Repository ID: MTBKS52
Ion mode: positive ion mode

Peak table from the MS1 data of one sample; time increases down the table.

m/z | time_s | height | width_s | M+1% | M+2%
158.004 | 772 | 1.4e1 | 6 | - | -
112.518 | 772 | 2.5e1 | 46 | - | -
512.422 | 772 | 9.1e0 | 6 | - | -
128.959 | 773 | 2.1e1 | 5 | - | -
363.311 | 773 | 1.9e1 | 9 | - | -
531.269 | 773 | 1.1e1 | 5 | - | -
182.966 | 774 | 3.0e1 | 10 | - | -
101.072 | 774 | 1.5e1 | 16 | - | -
130.972 | 774 | 1.1e1 | 3 | - | -
137.966 | 774 | 1.1e1 | 4 | - | -
140.966 | 774 | 1.1e1 | 6 | - | -
295.900 | 774 | 8.3e0 | 4 | - | -
140.998 | 775 | 3.3e1 | 36 | - | -
491.283 | 775 | 1.6e1 | 6 | - | -
182.190 | 775 | 1.0e1 | 7 | - | -
531.279 | 775 | 8.7e0 | 3 | - | -
101.012 | 775 | 8.4e0 | 11 | - | -
114.019 | 776 | 1.0e1 | 3 | - | -
100.014 | 777 | 1.3e1 | 3 | - | -
165.991 | 777 | 1.8e1 | 3 | - | -
223.990 | 777 | 1.6e1 | 7 | - | -
158.002 | 777 | 1.0e1 | 3 | - | -
338.282 | 778 | 2.6e1 | 8 | - | -
243.890 | 778 | 2.6e1 | 14 | - | -
145.959 | 778 | 2.0e1 | 14 | - | -
509.288 | 779 | 3.2e1 | 8 | - | -
144.984 | 779 | 1.5e1 | 8 | - | -
394.353 | 779 | 1.3e1 | 3 | - | -
228.230 | 779 | 1.0e1 | 5 | - | -
112.966 | 779 | 9.1e0 | 3 | - | -
141.990 | 780 | 2.1e1 | 9 | - | -
532.416 | 780 | 1.7e1 | 4 | - | -
128.957 | 780 | 1.3e1 | 9 | - | -
711.469 | 781 | 2.6e1 | 7 | - | -
101.076 | 781 | 2.1e1 | 3 | - | -
154.977 | 781 | 1.9e1 | 3 | - | -
335.263 | 781 | 1.4e1 | 5 | - | -
111.978 | 781 | 8.2e0 | 3 | - | -
465.218 | 781 | 2.8e1 | 7 | - | -
509.295 | 782 | 2.8e1 | 4 | - | -
112.518 | 782 | 2.7e1 | 8 | - | -
130.973 | 782 | 1.0e1 | 3 | - | -
101.507 | 782 | 1.0e1 | 9 | - | -
873.534 | 782 | 2.1e1 | 4 | - | -
141.985 | 783 | 2.9e1 | 4 | - | -
156.997 | 783 | 1.3e1 | 4 | - | -
137.970 | 784 | 1.4e1 | 3 | - | -
364.345 | 784 | 1.2e1 | 5 | - | -
101.072 | 785 | 1.4e1 | 5 | - | -
114.016 | 785 | 1.1e1 | 7 | - | -
141.963 | 787 | 3.5e1 | 16 | - | -
550.421 | 787 | 1.0e1 | 6 | - | -
531.408 | 788 | 2.9e1 | 6 | - | -
141.991 | 788 | 2.2e1 | 6 | - | -
245.890 | 788 | 1.5e1 | 3 | - | -
546.395 | 789 | 1.1e1 | 5 | - | -
137.966 | 789 | 1.1e1 | 12 | - | -
165.989 | 789 | 2.0e1 | 7 | - | -
353.262 | 790 | 2.5e1 | 5 | - | -
100.013 | 790 | 1.8e1 | 16 | - | -
113.966 | 791 | 3.0e1 | 21 | - | -
571.471 | 792 | 9.1e0 | 6 | - | -
140.961 | 792 | 1.5e1 | 4 | - | -
241.891 | 793 | 2.2e1 | 4 | - | -
284.914 | 793 | 1.4e1 | 5 | - | -
531.400 | 794 | 9.9e0 | 4 | - | -
182.204 | 794 | 9.1e0 | 4 | - | -
158.966 | 795 | 3.5e1 | 7 | - | -
117.963 | 795 | 1.4e1 | 17 | - | -
115.970 | 796 | 2.5e1 | 12 | - | -
284.916 | 796 | 1.9e1 | 6 | - | -
158.003 | 796 | 1.5e1 | 5 | - | -
182.966 | 797 | 3.1e1 | 5 | - | -
101.070 | 797 | 2.0e1 | 7 | - | -
138.978 | 797 | 1.2e1 | 5 | - | -
128.954 | 797 | 1.2e1 | 7 | - | -
154.970 | 797 | 1.0e1 | 3 | - | -
140.996 | 798 | 3.0e1 | 5 | - | -
141.958 | 798 | 2.6e1 | 8 | - | -
435.248 | 799 | 1.1e1 | 7 | - | -
258.903 | 800 | 1.0e1 | 4 | - | -
223.991 | 800 | 1.9e1 | 4 | - | -
186.957 | 800 | 1.5e1 | 5 | - | -
243.891 | 801 | 3.0e1 | 4 | - | -
156.997 | 801 | 1.1e1 | 7 | - | -
182.970 | 801 | 3.3e1 | 4 | - | -
482.409 | 802 | 1.0e1 | 6 | - | -
113.016 | 803 | 3.5e1 | 37 | - | -
526.435 | 803 | 1.3e1 | 8 | - | -
140.955 | 803 | 1.6e1 | 4 | - | -
117.963 | 804 | 1.1e1 | 11 | - | -
112.966 | 805 | 9.1e0 | 6 | - | -
101.011 | 805 | 1.3e1 | 5 | - | -
137.967 | 805 | 1.2e1 | 8 | - | -
140.995 | 806 | 3.6e1 | 5 | - | -
145.956 | 806 | 2.2e1 | 12 | - | -
417.241 | 806 | 1.2e1 | 3 | - | -
114.016 | 806 | 1.0e1 | 11 | - | -
639.153 | 807 | 1.4e1 | 4 | - | -
128.953 | 807 | 9.7e0 | 5 | - | -
138.979 | 808 | 1.4e1 | 8 | - | -
473.276 | 808 | 1.1e1 | 4 | - | -
165.990 | 808 | 2.3e1 | 13 | - | -
335.261 | 809 | 3.2e1 | 6 | - | -
243.890 | 809 | 3.0e1 | 6 | - | -
491.181 | 809 | 9.1e0 | 4 | - | -
578.192 | 810 | 1.5e1 | 4 | - | -
491.282 | 810 | 1.0e1 | 7 | - | -
537.198 | 811 | 2.0e1 | 2 | - | -
158.008 | 811 | 1.3e1 | 8 | - | -
101.072 | 811 | 1.9e1 | 13 | - | -
291.111 | 811 | 1.1e1 | 5 | - | -
380.345 | 812 | 1.1e1 | 2 | - | -
302.981 | 812 | 4.1e1 | 9 | - | -
304.976 | 812 | 1.8e1 | 2 | - | -
142.993 | 812 | 1.7e1 | 10 | - | -
245.884 | 813 | 1.4e1 | 4 | - | -
154.975 | 814 | 1.6e1 | 4 | - | -
641.094 | 814 | 1.4e1 | 5 | - | -
965.527 | 815 | 3.3e1 | 4 | - | -
182.966 | 815 | 2.9e1 | 7 | - | -
506.263 | 815 | 2.3e1 | 6 | - | -
491.291 | 815 | 1.5e1 | 3 | - | -
473.273 | 815 | 1.1e1 | 3 | - | -
1021.451 | 815 | 9.5e0 | 5 | - | -
128.955 | 815 | 9.1e0 | 11 | - | -
186.983 | 816 | 2.9e1 | 4 | - | -
223.992 | 816 | 2.0e1 | 4 | - | -
509.285 | 816 | 1.2e1 | 3 | - | -
286.901 | 816 | 9.1e0 | 6 | - | -
141.960 | 816 | 2.1e1 | 4 | - | -
115.968 | 817 | 3.1e1 | 25 | - | -
182.970 | 817 | 3.0e1 | 3 | - | -
291.614 | 817 | 2.4e1 | 6 | - | -
337.269 | 817 | 2.4e1 | 5 | - | -
466.261 | 817 | 4.8e1 | 4 | - | -
271.099 | 817 | 2.5e1 | 14 | - | -
284.922 | 817 | 1.3e1 | 3 | - | -
685.124 | 817 | 1.2e1 | 6 | - | -
138.983 | 817 | 9.1e0 | 5 | - | -
302.986 | 818 | 4.8e1 | 3 | - | -
506.272 | 818 | 1.6e1 | 3 | - | -
101.509 | 818 | 1.2e1 | 8 | - | -
140.999 | 818 | 3.1e1 | 9 | - | -
290.612 | 819 | 4.5e1 | 16 | - | -
537.191 | 819 | 2.8e1 | 8 | - | -
578.203 | 819 | 2.5e1 | 11 | - | -
300.982 | 819 | 1.5e1 | 5 | - | -
154.967 | 819 | 8.4e0 | 3 | - | -
110.019 | 819 | 2.4e1 | 33 | - | -
578.196 | 819 | 2.4e1 | 5 | - | -
484.276 | 819 | 2.3e1 | 7 | - | -
639.141 | 819 | 2.2e1 | 9 | - | -
536.189 | 819 | 2.0e1 | 5 | - | -
337.281 | 819 | 1.9e1 | 5 | - | -
117.961 | 819 | 1.8e1 | 9 | - | -
245.881 | 819 | 1.1e1 | 3 | - | -
145.961 | 820 | 2.2e1 | 4 | - | -
538.199 | 820 | 1.4e1 | 6 | - | -
711.205 | 820 | 1.0e1 | 4 | - | -
511.235 | 821 | 2.1e1 | 4 | - | -
541.190 | 822 | 4.6e1 | 14 | 31 | -
158.968 | 822 | 2.5e1 | 10 | - | -
111.119 | 822 | 9.1e0 | 4 | - | -
182.192 | 822 | 8.6e0 | 4 | - | -
448.254 | 822 | 3.0e1 | 5 | - | -
284.915 | 823 | 1.7e1 | 6 | - | -
399.320 | 823 | 1.1e1 | 3 | - | -
140.997 | 824 | 3.1e1 | 4 | - | -
223.994 | 824 | 2.0e1 | 7 | - | -
304.975 | 824 | 1.2e1 | 7 | - | -
578.210 | 824 | 1.0e1 | 3 | - | -
112.519 | 825 | 3.7e1 | 38 | - | -
113.967 | 825 | 2.4e1 | 16 | - | -
834.609 | 825 | 1.4e1 | 4 | - | -
336.332 | 825 | 2.9e1 | 6 | - | -
243.890 | 826 | 3.0e1 | 3 | - | -
571.466 | 826 | 9.1e0 | 7 | - | -
101.011 | 826 | 1.2e1 | 6 | - | -
182.198 | 826 | 9.9e0 | 3 | - | -
158.008 | 826 | 9.1e0 | 10 | - | -
241.887 | 827 | 1.6e1 | 6 | - | -
137.966 | 827 | 1.2e1 | 7 | - | -
223.995 | 828 | 2.3e1 | 4 | - | -
337.276 | 828 | 1.5e1 | 4 | - | -
138.980 | 828 | 1.0e1 | 4 | - | -
145.957 | 829 | 2.3e1 | 13 | - | -
117.965 | 829 | 1.9e1 | 14 | - | -
473.334 | 830 | 1.4e1 | 3 | - | -
243.887 | 830 | 3.7e1 | 16 | - | -
156.989 | 830 | 1.1e1 | 6 | - | -
101.071 | 831 | 2.1e1 | 20 | - | -
539.197 | 831 | 1.4e1 | 6 | - | -
839.553 | 831 | 1.4e1 | 6 | - | -
186.982 | 831 | 2.7e1 | 3 | - | -
424.363 | 831 | 8.4e0 | 5 | - | -
408.372 | 832 | 2.6e1 | 4 | - | -
746.560 | 832 | 1.4e1 | 4 | - | -
438.396 | 832 | 1.4e1 | 4 | - | -
487.354 | 832 | 1.0e1 | 7 | - | -
141.961 | 832 | 2.8e1 | 5 | - | -
284.915 | 832 | 2.5e1 | 4 | - | -
286.907 | 832 | 1.0e1 | 4 | - | -
438.383 | 832 | 1.0e1 | 4 | - | -
243.891 | 833 | 4.6e1 | 7 | - | -
112.521 | 833 | 3.4e1 | 4 | - | -
526.437 | 833 | 1.1e1 | 3 | - | -
399.308 | 833 | 1.1e1 | 6 | - | -
284.918 | 834 | 2.0e1 | 11 | - | -
702.528 | 834 | 1.3e1 | 4 | - | -
115.965 | 835 | 2.3e1 | 8 | - | -
101.012 | 835 | 1.3e1 | 8 | - | -
186.985 | 836 | 3.9e1 | 4 | - | -
145.960 | 836 | 3.0e1 | 6 | - | -
144.987 | 836 | 1.6e1 | 7 | - | -
313.911 | 836 | 1.1e1 | 3 | - | -
113.017 | 837 | 3.4e1 | 41 | - | -
286.911 | 837 | 1.5e1 | 5 | - | -
241.890 | 837 | 2.4e1 | 8 | - | -
142.995 | 837 | 2.1e1 | 7 | - | -
337.280 | 837 | 1.1e1 | 7 | - | -
182.191 | 838 | 9.1e0 | 8 | - | -
570.471 | 839 | 1.2e1 | 4 | - | -
112.518 | 840 | 3.5e1 | 23 | - | -
156.991 | 840 | 1.3e1 | 10 | - | -
182.969 | 840 | 3.3e1 | 5 | - | -
115.969 | 840 | 3.1e1 | 6 | - | -
599.410 | 840 | 1.8e1 | 3 | - | -
186.983 | 841 | 3.1e1 | 4 | - | -
571.480 | 841 | 1.0e1 | 9 | - | -
141.985 | 842 | 3.4e1 | 5 | - | -
113.968 | 842 | 1.6e1 | 21 | - | -
101.510 | 842 | 1.4e1 | 7 | - | -
286.917 | 842 | 1.3e1 | 3 | - | -
571.480 | 842 | 1.0e1 | 9 | - | -
141.959 | 842 | 2.1e1 | 4 | - | -
138.984 | 842 | 1.1e1 | 8 | - | -
143.963 | 843 | 4.9e1 | 4 | - | -
144.987 | 843 | 1.4e1 | 4 | - | -
117.962 | 843 | 1.2e1 | 9 | - | -
247.883 | 843 | 1.1e1 | 4 | - | -
526.433 | 844 | 1.2e1 | 5 | - | -
245.224 | 844 | 8.2e0 | 3 | - | -
746.562 | 845 | 1.4e1 | 5 | - | -
364.350 | 845 | 8.2e0 | 9 | - | -
355.291 | 845 | 1.9e1 | 5 | - | -
142.992 | 845 | 1.7e1 | 5 | - | -
422.373 | 846 | 1.2e1 | 4 | - | -
818.611 | 846 | 1.0e1 | 7 | - | -
110.019 | 846 | 2.5e1 | 21 | - | -
352.327 | 846 | 2.4e1 | 8 | - | -
751.521 | 846 | 1.7e1 | 7 | - | -
145.957 | 847 | 2.4e1 | 9 | - | -
145.962 | 847 | 2.1e1 | 6 | - | -
165.989 | 847 | 1.7e1 | 6 | - | -
243.889 | 848 | 4.9e1 | 11 | - | -
702.527 | 848 | 1.3e1 | 5 | - | -
313.909 | 848 | 1.3e1 | 7 | - | -
186.981 | 848 | 3.1e1 | 5 | - | -
146.983 | 848 | 9.1e0 | 6 | - | -
335.150 | 849 | 3.4e1 | 6 | - | -
158.970 | 849 | 2.1e1 | 12 | - | -
138.980 | 849 | 1.5e1 | 4 | - | -
337.153 | 849 | 1.2e1 | 5 | - | -
594.608 | 849 | 9.1e0 | 5 | - | -
564.537 | 850 | 9.1e0 | 4 | - | -
101.965 | 850 | 8.5e0 | 5 | - | -
140.998 | 851 | 4.3e1 | 24 | - | -
141.987 | 851 | 4.1e1 | 6 | - | -
115.968 | 852 | 3.9e1 | 23 | - | -
117.960 | 852 | 1.2e1 | 3 | - | -
443.349 | 852 | 1.1e1 | 6 | - | -
536.521 | 853 | 1.0e1 | 9 | - | -
551.526 | 853 | 8.8e0 | 4 | - | -
549.412 | 853 | 5.0e1 | 2 | - | -
733.444 | 853 | 4.6e1 | 4 | 53 | -
385.200 | 853 | 1.9e1 | 3 | - | -
335.264 | 853 | 1.5e1 | 6 | - | -
243.892 | 854 | 4.3e1 | 5 | - | -
813.399 | 854 | 1.7e1 | 6 | - | -
384.692 | 854 | 1.6e1 | 7 | - | -
658.525 | 854 | 1.0e1 | 11 | - | -
733.461 | 854 | 5.0e1 | 8 | - | -
223.991 | 854 | 2.4e1 | 6 | - | -
618.600 | 854 | 9.1e0 | 7 | - | -
571.468 | 856 | 9.1e0 | 5 | - | -
494.476 | 856 | 1.0e1 | 4 | - | -
453.793 | 857 | 1.5e1 | 3 | - | -
576.538 | 857 | 1.0e1 | 3 | - | -
616.414 | 857 | 4.7e1 | 3 | - | -
634.418 | 857 | 3.0e1 | 6 | 40 | -
271.197 | 857 | 1.6e1 | 5 | - | -
425.271 | 857 | 9.1e0 | 3 | - | -
618.429 | 858 | 2.6e1 | 4 | - | -
581.405 | 858 | 2.0e1 | 5 | - | -
464.420 | 858 | 9.1e0 | 6 | - | -
186.982 | 858 | 3.3e1 | 5 | - | -
566.570 | 858 | 1.0e1 | 5 | - | -
606.592 | 858 | 9.1e0 | 4 | - | -
615.407 | 859 | 4.0e1 | 5 | - | -
167.112 | 859 | 1.2e1 | 3 | - | -
112.085 | 859 | 1.0e1 | 4 | - | -
398.253 | 859 | 1.0e1 | 3 | - | -
182.966 | 860 | 3.5e1 | 26 | - | -
383.263 | 860 | 1.1e1 | 4 | - | -
140.999 | 860 | 4.3e1 | 11 | - | -
145.958 | 860 | 3.3e1 | 6 | - | -
156.991 | 860 | 1.1e1 | 8 | - | -
524.509 | 860 | 1.0e1 | 11 | - | -
622.630 | 861 | 9.1e0 | 10 | - | -
466.420 | 861 | 1.6e1 | 5 | - | -
158.968 | 861 | 1.3e1 | 6 | - | -
256.918 | 861 | 1.1e1 | 9 | - | -
570.466 | 861 | 1.0e1 | 7 | - | -
560.511 | 862 | 1.0e1 | 4 | - | -
101.010 | 862 | 1.2e1 | 15 | - | -
241.886 | 863 | 1.9e1 | 5 | - | -
114.017 | 863 | 1.2e1 | 26 | - | -
223.991 | 863 | 2.5e1 | 6 | - | -
552.549 | 864 | 1.3e1 | 4 | - | -
183.969 | 864 | 1.0e1 | 4 | - | -
422.383 | 864 | 2.0e1 | 6 | - | -
145.961 | 865 | 2.7e1 | 3 | - | -
182.195 | 865 | 1.0e1 | 10 | - | -
178.995 | 865 | 9.1e0 | 2 | - | -
520.495 | 865 | 1.0e1 | 4 | - | -
112.086 | 865 | 8.1e0 | 7 | - | -
286.910 | 866 | 1.6e1 | 4 | - | -
113.967 | 866 | 1.1e1 | 5 | - | -
101.507 | 866 | 1.3e1 | 6 | - | -
505.253 | 867 | 2.6e1 | 6 | - | -
620.617 | 867 | 1.1e1 | 6 | - | -
443.338 | 867 | 1.1e1 | 6 | - | -
364.349 | 867 | 9.1e0 | 4 | - | -
141.980 | 867 | 4.6e1 | 3 | - | -
186.981 | 867 | 3.9e1 | 8 | - | -
182.964 | 867 | 3.3e1 | 6 | - | -
466.266 | 867 | 2.3e1 | 5 | - | -
165.995 | 867 | 2.0e1 | 8 | - | -
453.797 | 867 | 1.3e1 | 5 | - | -
590.554 | 867 | 1.0e1 | 4 | - | -
564.548 | 867 | 9.1e0 | 4 | - | -
140.999 | 868 | 4.5e1 | 6 | - | -
125.976 | 868 | 1.0e1 | 6 | - | -
582.610 | 868 | 9.1e0 | 6 | - | -
554.571 | 868 | 9.1e0 | 5 | - | -
154.969 | 868 | 8.4e0 | 3 | - | -
110.022 | 868 | 1.6e1 | 5 | - | -
562.543 | 868 | 1.1e1 | 5 | - | -
137.971 | 868 | 1.0e1 | 7 | - | -
112.519 | 869 | 3.6e1 | 19 | - | -
483.280 | 869 | 1.3e1 | 6 | - | -
369.181 | 869 | 1.2e1 | 4 | - | -
586.515 | 869 | 1.0e1 | 4 | - | -
634.637 | 869 | 9.1e0 | 5 | - | -
506.255 | 870 | 1.0e1 | 7 | - | -
101.072 | 870 | 2.4e1 | 16 | - | -
338.340 | 870 | 1.3e1 | 5 | - | -
592.573 | 870 | 1.3e1 | 6 | - | -
606.599 | 870 | 1.3e1 | 8 | - | -
644.627 | 870 | 1.0e1 | 3 | - | -
369.191 | 870 | 9.1e0 | 6 | - | -
144.987 | 871 | 1.6e1 | 9 | - | -
141.956 | 871 | 1.5e1 | 6 | - | -
482.464 | 871 | 1.5e1 | 3 | - | -
604.591 | 871 | 1.2e1 | 6 | - | -
539.195 | 872 | 4.0e1 | 10 | - | -
145.959 | 872 | 2.6e1 | 11 | - | -
540.543 | 872 | 1.7e1 | 6 | - | -
101.506 | 872 | 1.4e1 | 4 | - | -
102.130 | 872 | 8.1e0 | 7 | - | -
580.573 | 872 | 1.4e1 | 4 | - | -
492.462 | 872 | 1.2e1 | 8 | - | -
466.261 | 873 | 3.1e1 | 4 | - | -
241.890 | 873 | 2.3e1 | 8 | - | -
596.608 | 873 | 1.1e1 | 5 | - | -
602.562 | 873 | 1.1e1 | 7 | - | -
839.518 | 873 | 9.1e0 | 8 | - | -
182.970 | 873 | 3.2e1 | 3 | - | -
142.994 | 873 | 1.9e1 | 6 | - | -
117.964 | 873 | 1.4e1 | 5 | - | -
140.965 | 873 | 9.8e0 | 5 | - | -
245.885 | 874 | 2.0e1 | 5 | - | -
138.979 | 874 | 1.1e1 | 4 | - | -
494.471 | 875 | 1.3e1 | 9 | - | -
662.643 | 875 | 8.6e0 | 3 | - | -
284.919 | 875 | 2.7e1 | 5 | - | -
271.101 | 875 | 1.6e1 | 4 | - | -
494.820 | 875 | 9.1e0 | 6 | - | -
241.895 | 876 | 1.7e1 | 5 | - | -
538.541 | 876 | 1.3e1 | 4 | - | -
100.961 | 876 | 9.1e0 | 4 | - | -
578.576 | 876 | 1.7e1 | 4 | - | -
182.197 | 876 | 1.3e1 | 5 | - | -
548.523 | 876 | 1.2e1 | 4 | - | -
138.983 | 876 | 1.2e1 | 4 | - | -
101.009 | 877 | 1.4e1 | 3 | - | -
780.543 | 877 | 9.1e0 | 2 | - | -
165.991 | 877 | 2.0e1 | 5 | - | -
422.388 | 877 | 1.3e1 | 3 | - | -
